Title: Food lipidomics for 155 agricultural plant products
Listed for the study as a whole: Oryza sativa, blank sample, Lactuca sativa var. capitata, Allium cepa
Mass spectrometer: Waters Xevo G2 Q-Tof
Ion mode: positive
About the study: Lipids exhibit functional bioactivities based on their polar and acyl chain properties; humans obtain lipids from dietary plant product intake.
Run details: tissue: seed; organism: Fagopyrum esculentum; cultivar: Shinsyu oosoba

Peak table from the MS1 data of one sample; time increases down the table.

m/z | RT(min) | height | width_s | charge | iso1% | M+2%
153.0973 | 13.83 | 7.3e2 | 1 | - | - | -
228.1975 | 13.83 | 1.2e3 | 6 | - | - | -
171.1470 | 13.83 | 1.1e3 | 2 | - | - | -
209.1191 | 13.83 | 9.8e2 | 2 | - | - | -
185.0821 | 13.83 | 6.8e2 | 9 | - | - | -
195.1068 | 13.83 | 6.1e2 | 2 | - | - | -
107.0847 | 13.83 | 6.0e2 | 2 | - | - | -
201.1088 | 13.84 | 1.4e3 | 2 | - | - | -
237.1900 | 13.84 | 8.2e2 | 1 | - | - | -
130.1611 | 13.84 | 7.0e2 | 3 | - | - | -
145.9853 | 13.84 | 6.4e2 | 3 | - | - | -
197.1527 | 13.84 | 6.2e2 | 2 | - | - | -
187.1008 | 13.84 | 6.3e2 | 3 | - | - | -
285.1686 | 13.84 | 6.3e2 | 4 | - | - | -
239.1320 | 13.85 | 8.9e2 | 2 | - | - | -
288.1807 | 13.85 | 8.4e2 | 3 | - | - | -
271.1506 | 13.85 | 7.2e2 | 3 | - | - | -
244.1588 | 13.85 | 6.5e2 | 4 | - | - | -
269.1390 | 13.85 | 8.8e2 | 6 | - | - | -
255.1268 | 13.85 | 7.3e2 | 2 | - | - | -
153.0913 | 13.86 | 1.1e3 | 3 | - | - | -
232.1555 | 13.86 | 8.7e2 | 1 | - | - | -
246.1306 | 13.86 | 6.6e2 | 1 | - | - | -
260.1490 | 13.86 | 1.1e3 | 3 | - | - | -
119.0880 | 13.86 | 6.0e2 | 2 | - | - | -
229.1420 | 13.86 | 1.7e3 | 4 | - | - | -
119.0902 | 13.86 | 1.0e3 | 9 | - | - | -
213.1416 | 13.86 | 9.7e2 | 2 | - | - | -
255.2015 | 13.86 | 7.8e2 | 2 | - | - | -
255.1235 | 13.86 | 7.1e2 | 3 | - | - | -
123.0815 | 13.87 | 1.5e3 | 6 | - | - | -
157.0917 | 13.87 | 1.2e3 | 4 | - | - | -
209.1169 | 13.87 | 9.2e2 | 2 | - | - | -
225.1483 | 13.87 | 8.7e2 | 5 | - | - | -
139.0763 | 13.87 | 8.4e2 | 4 | - | - | -
197.1215 | 13.87 | 1.2e3 | 1 | - | - | -
253.1441 | 13.87 | 1.2e3 | 3 | - | - | -
257.1370 | 13.87 | 8.0e2 | 3 | - | - | -
267.1665 | 13.87 | 7.3e2 | 3 | - | - | -
197.1555 | 13.88 | 1.1e3 | 1 | - | - | -
225.1098 | 13.88 | 7.9e2 | 2 | - | - | -
115.0784 | 13.88 | 6.6e2 | 3 | - | - | -
151.0979 | 13.88 | 6.6e2 | 2 | - | - | -
269.1756 | 13.88 | 7.3e2 | 8 | - | - | -
134.1178 | 13.88 | 6.1e2 | 1 | - | - | -
193.1224 | 13.89 | 6.2e2 | 3 | - | - | -
228.1950 | 13.89 | 1.3e3 | 2 | - | - | -
260.1523 | 13.89 | 1.1e3 | 4 | - | - | -
169.1236 | 13.89 | 7.3e2 | 2 | - | - | -
199.0981 | 13.89 | 6.9e2 | 10 | - | - | -
171.1034 | 13.89 | 1.4e3 | 9 | - | - | -
274.1638 | 13.89 | 1.2e3 | 5 | - | - | -
195.1373 | 13.89 | 9.9e2 | 4 | - | - | -
171.1485 | 13.90 | 1.0e3 | 3 | - | - | -
197.1182 | 13.90 | 1.0e3 | 8 | - | - | -
225.1896 | 13.90 | 6.8e2 | 2 | - | - | -
262.1670 | 13.90 | 1.2e3 | 3 | - | - | -
139.0726 | 13.90 | 8.9e2 | 3 | - | - | -
229.1061 | 13.90 | 8.8e2 | 2 | - | - | -
257.1420 | 13.90 | 7.3e2 | 9 | - | - | -
195.1010 | 13.90 | 6.0e2 | 3 | - | - | -
225.1111 | 13.91 | 9.7e2 | 3 | - | - | -
181.1249 | 13.91 | 7.8e2 | 5 | - | - | -
255.1591 | 13.91 | 1.6e3 | 10 | 1 | 22 | -
179.1074 | 13.91 | 8.8e2 | 2 | - | - | -
139.0454 | 13.91 | 8.6e2 | 2 | - | - | -
187.0941 | 13.91 | 8.5e2 | 2 | - | - | -
139.0811 | 13.91 | 7.0e2 | 2 | - | - | -
246.1693 | 13.92 | 9.0e2 | 2 | 1 | 18 | -
139.0554 | 13.92 | 6.7e2 | 2 | - | - | -
302.2031 | 13.92 | 6.0e2 | 3 | - | - | -
139.1156 | 13.92 | 7.1e2 | 3 | - | - | -
215.1317 | 13.92 | 6.3e2 | 2 | - | - | -
153.1307 | 13.92 | 6.1e2 | 2 | - | - | -
185.1172 | 13.92 | 8.4e2 | 3 | - | - | -
103.9569 | 13.92 | 8.1e2 | 20 | - | - | -
119.0889 | 13.92 | 8.1e2 | 1 | - | - | -
169.1211 | 13.92 | 6.5e2 | 1 | - | - | -
228.1980 | 13.93 | 1.4e3 | 3 | - | - | -
153.0920 | 13.93 | 1.3e3 | 6 | - | - | -
237.1466 | 13.93 | 7.0e2 | 4 | - | - | -
271.1558 | 13.93 | 8.1e2 | 6 | - | - | -
213.1146 | 13.94 | 1.2e3 | 10 | - | - | -
213.1497 | 13.94 | 9.5e2 | 7 | - | - | -
129.1035 | 13.94 | 8.8e2 | 3 | - | - | -
157.0847 | 13.94 | 9.7e2 | 3 | - | - | -
288.1811 | 13.94 | 8.5e2 | 6 | - | - | -
255.1941 | 13.94 | 8.5e2 | 3 | - | - | -
139.0497 | 13.95 | 1.2e3 | 8 | - | - | -
241.1459 | 13.95 | 8.9e2 | 10 | - | - | -
239.1316 | 13.95 | 1.1e3 | 10 | - | - | -
201.1138 | 13.95 | 1.0e3 | 15 | - | - | -
318.1909 | 13.95 | 9.0e2 | 2 | - | - | -
209.1148 | 13.95 | 8.8e2 | 2 | - | - | -
171.1508 | 13.96 | 1.1e3 | 2 | - | - | -
244.1557 | 13.96 | 9.4e2 | 10 | - | - | -
179.1097 | 13.96 | 7.1e2 | 3 | - | - | -
137.0991 | 13.96 | 9.2e2 | 5 | - | - | -
274.1613 | 13.96 | 7.0e2 | 2 | - | - | -
170.1299 | 13.97 | 1.6e3 | 14 | - | - | -
267.1600 | 13.97 | 9.1e2 | 1 | - | - | -
265.1482 | 13.97 | 6.7e2 | 5 | - | - | -
237.1786 | 13.97 | 6.6e2 | 4 | - | - | -
167.1111 | 13.97 | 1.1e3 | 3 | - | - | -
245.1385 | 13.97 | 7.3e2 | 2 | - | - | -
251.1223 | 13.97 | 6.0e2 | 3 | - | - | -
165.0929 | 13.98 | 8.1e2 | 4 | - | - | -
229.1078 | 13.98 | 7.1e2 | 6 | - | - | -
127.0750 | 13.98 | 6.1e2 | 6 | - | - | -
171.1020 | 13.98 | 9.7e2 | 5 | - | - | -
251.1863 | 13.98 | 8.7e2 | 11 | - | - | -
129.0994 | 13.98 | 8.1e2 | 2 | - | - | -
211.1009 | 13.98 | 8.0e2 | 3 | - | - | -
197.1098 | 13.98 | 7.0e2 | 2 | - | - | -
181.0853 | 13.98 | 6.1e2 | 6 | - | - | -
272.1509 | 13.98 | 8.2e2 | 4 | - | - | -
149.0278 | 13.98 | 6.8e2 | 2 | - | - | -
255.1623 | 13.99 | 1.4e3 | 2 | - | - | -
197.1234 | 13.99 | 7.8e2 | 3 | - | - | -
260.1494 | 14.00 | 1.3e3 | 7 | - | - | -
246.1703 | 14.00 | 1.1e3 | 6 | - | - | -
185.0833 | 14.00 | 9.7e2 | 4 | - | - | -
151.0959 | 14.00 | 8.6e2 | 1 | - | - | -
123.0767 | 14.01 | 1.1e3 | 2 | - | - | -
271.1883 | 14.01 | 8.6e2 | 4 | - | - | -
243.1220 | 14.01 | 6.8e2 | 3 | - | - | -
195.1018 | 14.02 | 1.0e3 | 4 | - | - | -
304.1754 | 14.02 | 9.7e2 | 5 | - | - | -
170.1255 | 14.02 | 1.2e3 | 2 | - | - | -
223.1318 | 14.02 | 9.8e2 | 5 | - | - | -
271.1613 | 14.02 | 8.5e2 | 2 | - | - | -
113.0586 | 14.02 | 7.7e2 | 2 | - | - | -
262.1659 | 14.02 | 1.5e3 | 3 | - | - | -
229.1442 | 14.02 | 1.4e3 | 14 | - | - | -
213.1117 | 14.02 | 1.1e3 | 3 | - | - | -
227.2023 | 14.02 | 8.4e2 | 2 | - | - | -
169.1255 | 14.02 | 7.4e2 | 2 | - | - | -
245.1441 | 14.02 | 6.0e2 | 2 | - | - | -
188.9580 | 14.03 | 1.4e3 | 8 | - | - | -
255.1589 | 14.03 | 1.4e3 | 11 | - | - | -
271.1499 | 14.03 | 1.0e3 | 2 | - | - | -
253.1467 | 14.03 | 1.0e3 | 3 | - | - | -
185.1183 | 14.03 | 1.1e3 | 4 | - | - | -
139.0528 | 14.03 | 9.8e2 | 14 | - | - | -
153.0900 | 14.03 | 9.2e2 | 4 | - | - | -
187.0988 | 14.03 | 8.1e2 | 9 | - | - | -
255.1947 | 14.03 | 6.9e2 | 3 | - | - | -
153.1287 | 14.03 | 6.6e2 | 3 | - | - | -
217.1091 | 14.03 | 6.0e2 | 2 | - | - | -
225.1129 | 14.04 | 8.8e2 | 5 | - | - | -
285.1741 | 14.04 | 8.0e2 | 1 | - | - | -
193.1242 | 14.04 | 6.4e2 | 3 | - | - | -
253.1791 | 14.04 | 1.1e3 | 3 | - | - | -
257.1387 | 14.04 | 9.5e2 | 3 | - | - | -
129.1037 | 14.04 | 6.5e2 | 4 | - | - | -
276.1436 | 14.05 | 7.7e2 | 1 | - | - | -
223.1379 | 14.05 | 6.2e2 | 3 | - | - | -
105.9502 | 14.05 | 8.2e2 | 2 | - | - | -
269.1374 | 14.05 | 6.6e2 | 4 | - | - | -
267.1546 | 14.05 | 8.7e2 | 2 | - | - | -
241.1420 | 14.05 | 8.2e2 | 2 | - | - | -
239.1274 | 14.05 | 8.2e2 | 10 | - | - | -
215.1299 | 14.05 | 6.1e2 | 6 | - | - | -
279.1600 | 14.06 | 1.0e3 | 12 | - | - | -
213.1511 | 14.06 | 9.6e2 | 4 | - | - | -
185.1215 | 14.06 | 9.5e2 | 3 | - | - | -
129.1017 | 14.07 | 1.1e3 | 2 | - | - | -
197.1196 | 14.07 | 9.2e2 | 2 | - | - | -
139.1132 | 14.07 | 6.7e2 | 5 | - | - | -
332.2009 | 14.07 | 9.6e2 | 2 | - | - | -
245.1447 | 14.07 | 7.4e2 | 2 | - | - | -
225.1112 | 14.07 | 7.0e2 | 3 | - | - | -
151.0987 | 14.07 | 6.1e2 | 2 | - | - | -
190.9588 | 14.08 | 1.5e3 | 25 | - | - | -
197.1153 | 14.08 | 8.9e2 | 3 | - | - | -
253.1425 | 14.08 | 1.1e3 | 5 | - | - | -
269.2440 | 14.08 | 6.6e2 | 1 | - | - | -
157.0831 | 14.08 | 1.0e3 | 4 | - | - | -
283.1512 | 14.08 | 7.2e2 | 2 | - | - | -
269.1769 | 14.08 | 6.8e2 | 5 | - | - | -
139.0476 | 14.09 | 1.0e3 | 2 | - | - | -
253.1820 | 14.09 | 7.2e2 | 6 | - | - | -
311.1823 | 14.09 | 6.7e2 | 3 | - | - | -
217.1076 | 14.09 | 6.6e2 | 4 | - | - | -
179.1088 | 14.09 | 6.5e2 | 4 | - | - | -
139.0771 | 14.10 | 8.2e2 | 18 | - | - | -
129.0942 | 14.10 | 6.2e2 | 2 | - | - | -
170.1310 | 14.10 | 1.3e3 | 2 | - | - | -
241.1450 | 14.11 | 1.0e3 | 4 | - | - | -
215.1269 | 14.11 | 1.0e3 | 3 | - | - | -
271.1589 | 14.11 | 9.5e2 | 4 | - | - | -
304.1731 | 14.11 | 8.2e2 | 2 | - | - | -
199.0964 | 14.11 | 7.6e2 | 4 | - | - | -
169.1233 | 14.11 | 6.1e2 | 4 | - | - | -
185.1172 | 14.12 | 8.9e2 | 3 | - | - | -
225.1478 | 14.12 | 6.9e2 | 2 | - | - | -
195.1419 | 14.12 | 6.7e2 | 4 | - | - | -
227.1943 | 14.12 | 6.3e2 | 2 | - | - | -
244.1567 | 14.13 | 8.7e2 | 4 | - | - | -
171.1037 | 14.13 | 8.7e2 | 12 | - | - | -
